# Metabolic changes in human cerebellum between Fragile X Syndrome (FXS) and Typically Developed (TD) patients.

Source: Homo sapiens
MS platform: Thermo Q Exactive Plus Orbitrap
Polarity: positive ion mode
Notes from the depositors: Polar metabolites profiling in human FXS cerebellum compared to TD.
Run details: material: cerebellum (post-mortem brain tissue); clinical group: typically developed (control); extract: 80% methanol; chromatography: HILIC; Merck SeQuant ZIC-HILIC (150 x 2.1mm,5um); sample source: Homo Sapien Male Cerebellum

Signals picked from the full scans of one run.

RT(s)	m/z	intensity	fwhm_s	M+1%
498	251.036	2.5e5	10	-
498	108.012	1.3e5	10	-
498	398.033	1.3e5	12	-
498	488.358	9.1e4	65	-
498	278.125	8.5e4	12	-
498	577.413	8.0e4	10	-
498	160.108	7.9e4	40	-
498	168.069	7.8e4	9	-
498	345.213	7.1e4	6	-
498	337.011	6.4e4	10	-
498	342.166	5.9e4	13	-
498	188.013	5.3e4	12	-
498	139.050	5.1e4	57	-
498	204.098	4.9e4	13	-
498	444.331	4.6e4	13	-
498	168.102	4.2e4	16	-
498	306.946	3.2e4	9	-
499	147.085	2.0e5	13	-
499	272.172	1.6e5	13	-
499	773.075	1.3e5	7	-
499	263.994	1.1e5	17	-
499	147.135	9.5e4	12	-
499	143.049	8.9e4	12	-
499	163.054	8.6e4	56	-
499	98.097	8.4e4	19	-
499	147.061	8.3e4	12	-
499	147.020	8.3e4	9	-
499	130.099	6.7e4	7	-
499	215.094	6.0e4	13	-
499	156.138	5.2e4	39	-
499	184.181	4.7e4	17	-
499	132.981	4.4e4	29	-
499	225.196	3.9e4	25	-
499	182.165	3.6e4	20	-
501	244.165	2.0e5	14	-
501	220.082	2.0e5	12	-
501	147.086	1.5e5	6	-
501	130.058	1.0e5	6	-
501	523.047	9.7e4	10	-
501	128.026	9.2e4	13	-
